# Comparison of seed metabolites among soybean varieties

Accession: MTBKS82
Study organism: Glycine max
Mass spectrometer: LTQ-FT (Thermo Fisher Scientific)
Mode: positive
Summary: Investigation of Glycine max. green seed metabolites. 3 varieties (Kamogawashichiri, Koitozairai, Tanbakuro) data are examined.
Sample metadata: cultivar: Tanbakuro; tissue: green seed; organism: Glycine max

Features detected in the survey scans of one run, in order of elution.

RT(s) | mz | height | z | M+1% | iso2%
2954 | 1102.535 | 2.2e3 | - | - | -
2954 | 871.575 | 1.7e3 | - | - | -
2954 | 741.507 | 1.3e3 | - | - | -
2954 | 551.352 | 1.3e3 | 2 | 71 | -
2954 | 860.566 | 8.8e2 | - | - | -
2957 | 1118.598 | 1.1e3 | - | - | -
2959 | 1123.710 | 2.1e3 | - | - | -
2959 | 559.353 | 1.4e3 | - | - | -
2959 | 725.513 | 1.1e3 | - | - | -
2959 | 1123.758 | 1.1e3 | - | - | -
2959 | 1139.743 | 1.1e3 | - | - | -
2959 | 834.477 | 8.9e2 | - | - | -
2962 | 376.018 | 2.4e3 | - | - | -
2962 | 744.519 | 1.6e3 | - | - | -
2962 | 710.480 | 1.2e3 | - | - | -
2965 | 671.465 | 3.0e3 | - | - | -
2965 | 718.474 | 1.9e3 | - | - | -
2965 | 715.511 | 1.3e3 | - | - | -
2965 | 711.461 | 9.9e2 | - | - | -
2965 | 735.500 | 9.3e2 | - | - | -
2965 | 1101.503 | 9.1e2 | - | - | -
2967 | 726.479 | 3.7e3 | - | - | -
2967 | 280.264 | 3.6e3 | - | - | -
2967 | 859.510 | 1.3e3 | 1 | 63 | -
2967 | 685.434 | 9.7e2 | - | - | -
2967 | 697.464 | 9.1e2 | - | - | -
2967 | 1139.561 | 8.9e2 | - | - | -
2967 | 959.648 | 8.7e2 | - | - | -
2970 | 741.472 | 9.4e2 | - | - | -
2973 | 377.041 | 2.6e3 | - | - | -
2973 | 376.019 | 2.2e3 | - | - | -
2973 | 1146.757 | 1.3e3 | - | - | -
2973 | 716.488 | 8.5e2 | - | - | -
2975 | 378.030 | 2.0e3 | 1 | 38 | -
2975 | 1132.707 | 2.0e3 | - | - | -
2975 | 1133.651 | 1.3e3 | - | - | -
2975 | 559.343 | 1.0e3 | - | - | -
2978 | 1118.644 | 1.6e3 | - | - | -
2978 | 685.513 | 1.1e3 | - | - | -
2981 | 309.998 | 1.1e3 | - | - | -
2981 | 1124.766 | 1.1e3 | - | - | -
2981 | 1119.597 | 7.8e2 | - | - | -
2984 | 1123.597 | 1.7e3 | - | - | -
2984 | 1135.752 | 1.4e3 | - | - | -
2984 | 859.510 | 1.3e3 | - | - | -
2984 | 729.526 | 1.3e3 | - | - | -
2984 | 304.635 | 1.1e3 | - | - | -
2984 | 1118.550 | 1.0e3 | - | - | -
2984 | 686.451 | 8.5e2 | - | - | -
2986 | 1103.759 | 1.2e3 | - | - | -
2989 | 709.487 | 1.5e3 | - | - | -
2989 | 717.488 | 8.7e2 | - | - | -
2989 | 738.486 | 8.4e2 | - | - | -
2991 | 756.518 | 1.8e3 | - | - | -
2991 | 734.533 | 9.6e2 | - | - | -
2991 | 609.269 | 8.8e2 | - | - | -
2991 | 189.015 | 8.2e2 | - | - | -
2994 | 707.476 | 2.5e3 | - | - | -
2994 | 1132.792 | 1.8e3 | - | - | -
2994 | 780.586 | 1.8e3 | - | - | -
2994 | 707.383 | 8.8e2 | - | - | -
2997 | 1101.644 | 2.2e3 | - | - | -
2997 | 1118.865 | 1.3e3 | - | - | -
2997 | 859.436 | 9.4e2 | - | - | -
2997 | 378.051 | 8.5e2 | - | - | -
2999 | 376.048 | 1.9e3 | - | - | -
2999 | 713.512 | 1.3e3 | - | - | -
2999 | 541.282 | 1.2e3 | - | - | -
2999 | 810.391 | 1.2e3 | - | - | -
2999 | 188.017 | 1.0e3 | - | - | -
2999 | 711.460 | 9.5e2 | - | - | -
2999 | 726.463 | 8.9e2 | - | - | -
3002 | 377.041 | 2.4e3 | - | - | -
3002 | 378.030 | 2.3e3 | - | - | -
3005 | 249.206 | 8.8e2 | - | - | -
3005 | 810.872 | 8.8e2 | - | - | -
3007 | 1118.778 | 3.0e3 | - | - | -
3007 | 378.016 | 2.5e3 | - | - | -
3007 | 1124.715 | 2.2e3 | - | - | -
3007 | 308.001 | 1.4e3 | - | - | -
3007 | 1124.509 | 1.2e3 | - | - | -
3007 | 1119.633 | 1.2e3 | - | - | -
3007 | 550.839 | 9.8e2 | - | - | -
3007 | 188.017 | 8.8e2 | - | - | -
3007 | 235.169 | 8.3e2 | - | - | -
3010 | 559.353 | 1.3e3 | - | - | -
3010 | 872.579 | 9.2e2 | - | - | -
3012 | 780.584 | 1.8e3 | - | - | -
3012 | 1124.556 | 1.4e3 | - | - | -
3012 | 610.259 | 1.2e3 | - | - | -
3015 | 708.451 | 1.6e3 | - | - | -
3015 | 780.607 | 1.4e3 | - | - | -
3015 | 724.468 | 1.2e3 | - | - | -
3015 | 780.645 | 1.0e3 | - | - | -
3017 | 1486.950 | 1.2e3 | - | - | -
3017 | 707.522 | 1.1e3 | - | - | -
3017 | 353.724 | 1.1e3 | - | - | -
3017 | 711.461 | 9.9e2 | - | - | -
3017 | 1132.566 | 8.7e2 | - | - | -
3020 | 540.947 | 2.6e3 | - | - | -
3020 | 1139.700 | 1.3e3 | - | - | -
3023 | 1119.692 | 2.9e3 | - | - | -
3023 | 738.470 | 1.1e3 | - | - | -
3025 | 1118.645 | 2.1e3 | - | - | -
3025 | 1123.593 | 9.4e2 | - | - | -
3028 | 808.549 | 4.0e3 | - | - | -
3028 | 707.496 | 2.1e3 | - | - | -
3028 | 449.266 | 1.9e3 | - | - | -
3028 | 777.518 | 1.3e3 | - | - | -
3030 | 1146.755 | 1.7e3 | - | - | -
3030 | 780.454 | 1.2e3 | - | - | -
3030 | 1103.622 | 1.1e3 | - | - | -
3030 | 745.421 | 1.1e3 | - | - | -
3030 | 309.998 | 1.1e3 | - | - | -
3030 | 379.031 | 1.1e3 | - | - | -
3033 | 794.534 | 2.5e3 | - | - | -
3033 | 1315.740 | 2.4e3 | - | - | -
3033 | 376.019 | 2.1e3 | - | - | -
3033 | 740.583 | 8.9e2 | - | - | -
3033 | 726.463 | 8.2e2 | - | - | -
3036 | 707.397 | 3.5e3 | - | - | -
3036 | 708.504 | 1.3e3 | - | - | -
3036 | 596.475 | 1.2e3 | - | - | -
3036 | 725.442 | 1.1e3 | - | - | -
3036 | 188.017 | 1.1e3 | - | - | -
3036 | 1118.599 | 1.0e3 | - | - | -
3038 | 780.528 | 2.4e3 | - | - | -
3038 | 707.488 | 1.9e3 | - | - | -
3038 | 707.523 | 1.4e3 | - | - | -
3038 | 766.502 | 1.2e3 | - | - | -
3038 | 741.566 | 9.2e2 | - | - | -
3041 | 835.534 | 1.8e3 | - | - | -
3041 | 795.536 | 1.4e3 | - | - | -
3041 | 1124.740 | 1.3e3 | - | - | -
3041 | 1142.660 | 1.2e3 | - | - | -
3041 | 1133.833 | 1.1e3 | - | - | -
3041 | 783.564 | 8.5e2 | - | - | -
3041 | 810.369 | 7.9e2 | - | - | -
3043 | 745.502 | 2.5e3 | - | - | -
3043 | 353.724 | 1.2e3 | - | - | -
3043 | 1140.705 | 1.1e3 | - | - | -
3043 | 711.507 | 9.3e2 | - | - | -
3043 | 376.055 | 8.6e2 | - | - | -
3046 | 781.572 | 3.6e3 | - | - | -
3046 | 236.184 | 2.4e3 | - | - | -
3046 | 809.553 | 2.0e3 | - | - | -
3046 | 235.187 | 1.1e3 | - | - | -
3046 | 738.529 | 1.1e3 | - | - | -
3046 | 1036.777 | 9.5e2 | - | - | -
3046 | 707.538 | 8.8e2 | - | - | -
3046 | 380.013 | 8.4e2 | - | - | -
3048 | 780.472 | 3.2e3 | - | - | -
3048 | 871.575 | 1.3e3 | - | - | -
3048 | 1118.551 | 1.2e3 | - | - | -
3048 | 697.449 | 1.1e3 | - | - | -
3048 | 810.878 | 1.1e3 | - | - | -
3048 | 1133.679 | 8.3e2 | - | - | -
3051 | 707.415 | 3.2e3 | - | - | -
3051 | 708.435 | 2.7e3 | - | - | -
3051 | 1413.925 | 2.7e3 | - | - | -
3051 | 1084.495 | 2.4e3 | - | - | -
3051 | 725.461 | 1.6e3 | - | - | -
3051 | 724.469 | 1.5e3 | - | - | -
3051 | 781.589 | 1.5e3 | - | - | -
3051 | 1118.850 | 1.2e3 | - | - | -
3051 | 685.464 | 1.0e3 | - | - | -
3051 | 1124.763 | 8.3e2 | - | - | -
3053 | 710.485 | 2.0e3 | - | - | -
3053 | 707.509 | 1.1e3 | - | - | -
3053 | 1102.841 | 1.1e3 | - | - | -
3056 | 707.477 | 3.9e3 | 1 | 46 | -
3056 | 942.642 | 3.4e3 | - | - | -
3056 | 709.504 | 1.2e3 | - | - | -
3056 | 376.011 | 8.2e2 | - | - | -
3056 | 377.031 | 8.0e2 | - | - | -
3056 | 379.030 | 7.9e2 | - | - | -
3058 | 707.431 | 4.9e3 | - | - | -
3058 | 740.507 | 2.6e3 | 1 | 36 | -
3058 | 1085.499 | 1.8e3 | - | - | -
3058 | 724.440 | 1.5e3 | - | - | -
3058 | 390.267 | 1.4e3 | - | - | -
3061 | 781.475 | 2.0e3 | - | - | -
3061 | 1118.633 | 1.8e3 | - | - | -
3061 | 724.420 | 1.7e3 | - | - | -
3061 | 729.447 | 1.5e3 | - | - | -
3061 | 724.515 | 1.4e3 | - | - | -
3061 | 796.594 | 1.3e3 | - | - | -
3061 | 551.331 | 1.0e3 | - | - | -
3061 | 1120.759 | 9.9e2 | - | - | -
3061 | 378.052 | 8.3e2 | - | - | -
3061 | 595.447 | 8.1e2 | - | - | -
3063 | 1316.743 | 2.2e3 | - | - | -
3063 | 707.443 | 2.2e3 | - | - | -
3063 | 551.352 | 1.5e3 | - | - | -
3063 | 304.634 | 1.2e3 | - | - | -
3063 | 1133.656 | 1.2e3 | - | - | -
3063 | 942.582 | 9.2e2 | - | - | -
3063 | 117.589 | 8.3e2 | - | - | -
3066 | 595.472 | 3.7e3 | - | - | -
3066 | 1093.845 | 1.5e3 | - | - | -
